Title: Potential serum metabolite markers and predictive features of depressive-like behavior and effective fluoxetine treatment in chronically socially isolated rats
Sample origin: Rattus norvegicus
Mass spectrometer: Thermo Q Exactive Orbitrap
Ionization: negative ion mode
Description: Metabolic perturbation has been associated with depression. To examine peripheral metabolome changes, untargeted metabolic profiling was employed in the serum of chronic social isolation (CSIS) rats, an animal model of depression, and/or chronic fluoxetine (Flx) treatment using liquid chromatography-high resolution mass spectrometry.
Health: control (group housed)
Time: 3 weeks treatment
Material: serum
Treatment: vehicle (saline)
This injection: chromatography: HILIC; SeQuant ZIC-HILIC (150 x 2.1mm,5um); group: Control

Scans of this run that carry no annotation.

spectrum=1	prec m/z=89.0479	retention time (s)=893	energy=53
71.014 999
87.009 633

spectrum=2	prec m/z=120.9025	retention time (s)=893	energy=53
53.010 999
77.935 991

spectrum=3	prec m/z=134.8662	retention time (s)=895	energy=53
134.867 999
75.009 226
84.998 130
89.025 122
72.993 120

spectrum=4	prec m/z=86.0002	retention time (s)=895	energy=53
86.000 999
74.948 374
81.633 354
54.536 318

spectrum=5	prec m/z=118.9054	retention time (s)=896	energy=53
55.617 999
75.671 747
55.901 721
54.097 689

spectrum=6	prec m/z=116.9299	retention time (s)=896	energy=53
99.927 999
116.930 655
73.030 342
65.947 233

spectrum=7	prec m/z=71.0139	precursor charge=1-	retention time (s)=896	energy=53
71.014 999
55.217 650

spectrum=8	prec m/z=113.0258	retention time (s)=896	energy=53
68.996 999
99.236 45
62.382 37
56.602 36

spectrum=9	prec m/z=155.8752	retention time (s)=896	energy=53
57.976 999
81.064 193
59.082 173
96.102 169

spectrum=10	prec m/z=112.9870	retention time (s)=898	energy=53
68.996 999
82.898 46
52.001 37

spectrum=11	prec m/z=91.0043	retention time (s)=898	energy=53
84.025 999
76.041 901
68.892 876
72.875 850
57.928 778
83.898 772
81.045 763
73.059 749
73.101 745
86.938 738
52.998 687
66.884 665
68.044 639
53.962 561

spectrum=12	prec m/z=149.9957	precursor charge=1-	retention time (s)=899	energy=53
124.186 999
76.797 906
74.431 892
75.475 862
63.131 776
66.255 763

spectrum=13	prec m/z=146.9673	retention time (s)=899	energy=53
61.988 999
102.950 109
89.025 94
87.926 66
58.959 49

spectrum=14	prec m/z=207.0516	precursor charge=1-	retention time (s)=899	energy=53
139.031 999
90.105 890
167.947 887
109.943 770

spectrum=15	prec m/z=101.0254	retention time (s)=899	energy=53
101.026 999
91.976 737
88.863 616
64.999 532

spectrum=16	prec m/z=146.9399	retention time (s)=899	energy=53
61.988 999
102.949 64
103.560 51
87.926 49
124.223 47
72.464 45
111.234 44
71.129 42

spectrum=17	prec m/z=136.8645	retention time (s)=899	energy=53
93.035 999
136.864 578
103.801 198
73.775 180
75.250 176
97.791 171
68.029 160
78.722 154
58.140 154

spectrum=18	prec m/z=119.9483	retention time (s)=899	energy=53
61.988 999
61.418 157
83.367 150
115.338 150

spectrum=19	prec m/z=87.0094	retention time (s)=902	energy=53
87.010 999
75.836 276
72.107 260
62.302 244
80.478 242
54.424 241
51.751 235
59.983 223
53.508 216

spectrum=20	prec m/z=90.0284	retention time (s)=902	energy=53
90.028 999
69.048 53
61.276 49
78.411 48
69.451 46

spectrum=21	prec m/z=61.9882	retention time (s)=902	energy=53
61.988 999

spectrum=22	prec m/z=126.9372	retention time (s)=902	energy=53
82.947 999
91.977 221
106.468 200
95.641 180
99.644 177
91.113 172
72.816 167
54.770 157

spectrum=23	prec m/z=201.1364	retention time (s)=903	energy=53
89.025 999
101.795 352
149.402 303
63.106 261

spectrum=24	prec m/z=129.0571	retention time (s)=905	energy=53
84.944 999
70.823 493
73.011 428
127.453 427
59.514 373
68.428 354

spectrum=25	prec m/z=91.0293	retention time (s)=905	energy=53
91.029 999
62.711 450

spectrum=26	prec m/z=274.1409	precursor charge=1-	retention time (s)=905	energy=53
145.099 999
274.142 796
142.812 439
198.932 439

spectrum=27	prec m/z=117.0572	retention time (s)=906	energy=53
99.927 999
71.050 808
84.962 353

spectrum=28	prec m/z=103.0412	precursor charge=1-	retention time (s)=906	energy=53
74.025 999
98.219 964
91.975 939
72.626 861
65.309 850
97.340 837
89.089 814
78.369 749

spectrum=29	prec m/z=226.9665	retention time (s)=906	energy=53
91.974 999
133.011 899
210.862 887
180.161 813

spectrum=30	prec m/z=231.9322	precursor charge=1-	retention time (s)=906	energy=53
158.799 999
180.435 972
78.954 836
55.649 782
58.093 759
54.698 749
60.625 709

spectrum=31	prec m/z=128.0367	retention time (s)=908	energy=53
128.037 999
110.478 418
107.833 398
69.337 398
64.627 376
56.640 365
101.680 364
102.092 363
122.532 359
58.914 348
74.786 347
53.574 319
96.415 317
56.643 277

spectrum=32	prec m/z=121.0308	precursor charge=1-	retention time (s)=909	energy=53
121.031 999
83.508 170
80.046 169
71.593 169
67.863 166
53.271 164
80.685 159
50.741 154
73.216 147
57.571 142
62.992 140

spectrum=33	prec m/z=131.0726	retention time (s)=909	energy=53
102.990 999
74.994 635
131.072 251
116.953 189
69.062 152

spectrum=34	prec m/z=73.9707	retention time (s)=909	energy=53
66.984 999
54.502 907
53.081 906
59.837 843
50.162 720
56.962 699

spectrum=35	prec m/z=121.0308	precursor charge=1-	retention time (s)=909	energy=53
61.988 999
94.030 864
115.169 659
117.821 593
52.128 551
81.206 549
55.211 547
82.654 520

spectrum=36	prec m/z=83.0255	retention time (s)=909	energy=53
83.026 999
73.214 475
77.319 381
74.008 364
50.755 346

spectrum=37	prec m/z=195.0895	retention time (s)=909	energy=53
81.046 999
71.786 884
50.111 605

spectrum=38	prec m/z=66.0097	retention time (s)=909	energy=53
66.010 999
62.605 87
62.623 76
50.395 66

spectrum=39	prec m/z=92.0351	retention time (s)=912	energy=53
92.035 999
50.817 54
67.451 47

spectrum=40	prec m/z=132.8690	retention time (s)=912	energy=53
132.869 999
77.649 105
50.422 90

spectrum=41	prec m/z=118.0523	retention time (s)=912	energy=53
74.025 999
72.010 446
95.396 408
67.527 407
94.583 389
67.146 381
56.387 352
61.638 339
79.374 334
75.333 313
50.670 289
55.730 286

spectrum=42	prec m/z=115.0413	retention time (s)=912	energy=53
91.975 999
89.037 947
77.840 845
60.336 785
67.288 751

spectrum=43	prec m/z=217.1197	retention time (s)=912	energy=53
217.120 999
1386.745 424
1313.173 348
624.052 336
975.760 286
374.412 264
327.174 225

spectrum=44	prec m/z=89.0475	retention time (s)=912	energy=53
71.014 999
87.009 805

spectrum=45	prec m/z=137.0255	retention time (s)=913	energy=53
93.035 999
137.026 302
52.011 164

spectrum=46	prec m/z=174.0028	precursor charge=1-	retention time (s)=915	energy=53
61.988 999
74.056 51
100.113 51
89.025 50
58.063 45

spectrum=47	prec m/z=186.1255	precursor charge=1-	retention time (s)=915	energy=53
186.126 999
83.346 117
108.997 112
157.656 107
149.803 103
98.554 101
54.044 86
55.382 74

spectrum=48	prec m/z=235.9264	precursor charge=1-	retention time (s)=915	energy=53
186.203 999
155.629 895
129.846 814
122.547 772
119.462 761
57.454 619

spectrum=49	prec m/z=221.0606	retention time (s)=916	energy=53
134.029 999
143.446 530
187.156 515
52.084 514
196.596 492
74.780 480
111.303 466
73.775 443
121.219 442
89.387 442
56.521 374
53.311 372
55.216 367

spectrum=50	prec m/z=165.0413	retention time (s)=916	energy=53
75.009 999
59.014 694
88.056 643
95.933 586
69.030 540
52.001 505

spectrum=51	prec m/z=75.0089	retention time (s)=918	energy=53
75.009 999
68.147 77
58.731 73
51.665 71
65.486 70
51.444 68

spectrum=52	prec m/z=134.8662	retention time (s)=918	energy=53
134.867 999
75.009 582
72.993 190
89.025 159

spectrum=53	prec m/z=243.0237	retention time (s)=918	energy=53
64.952 999
77.011 814
124.021 474
74.070 393
97.005 339

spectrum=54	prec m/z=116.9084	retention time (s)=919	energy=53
99.927 999
77.176 283
62.135 253
64.736 246
62.187 242
77.636 240
68.105 239
50.459 237
55.490 222
55.993 220
53.316 215

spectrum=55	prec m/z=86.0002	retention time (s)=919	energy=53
86.000 999
75.215 328
63.613 268
52.142 268
67.903 268

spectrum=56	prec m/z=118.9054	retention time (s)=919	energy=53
101.671 999
68.981 857
76.542 728
91.063 698
73.016 694

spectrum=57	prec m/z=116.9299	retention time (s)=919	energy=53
116.930 999
99.927 880
91.976 689
71.050 662
73.030 632
108.975 507
74.057 469
67.060 412
53.041 374

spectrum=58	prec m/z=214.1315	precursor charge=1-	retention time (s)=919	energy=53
85.300 999
73.422 840
95.052 828
82.393 817
91.976 808
63.151 807
61.988 791
51.473 610

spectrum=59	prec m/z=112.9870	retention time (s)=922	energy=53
68.996 999
99.939 60
76.741 52
99.553 50
63.262 48
83.341 47
52.293 47
57.959 47
57.563 44

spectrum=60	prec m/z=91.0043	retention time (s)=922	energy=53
65.146 999
71.164 903
59.173 790
64.005 785
62.928 759
53.264 725
50.205 693
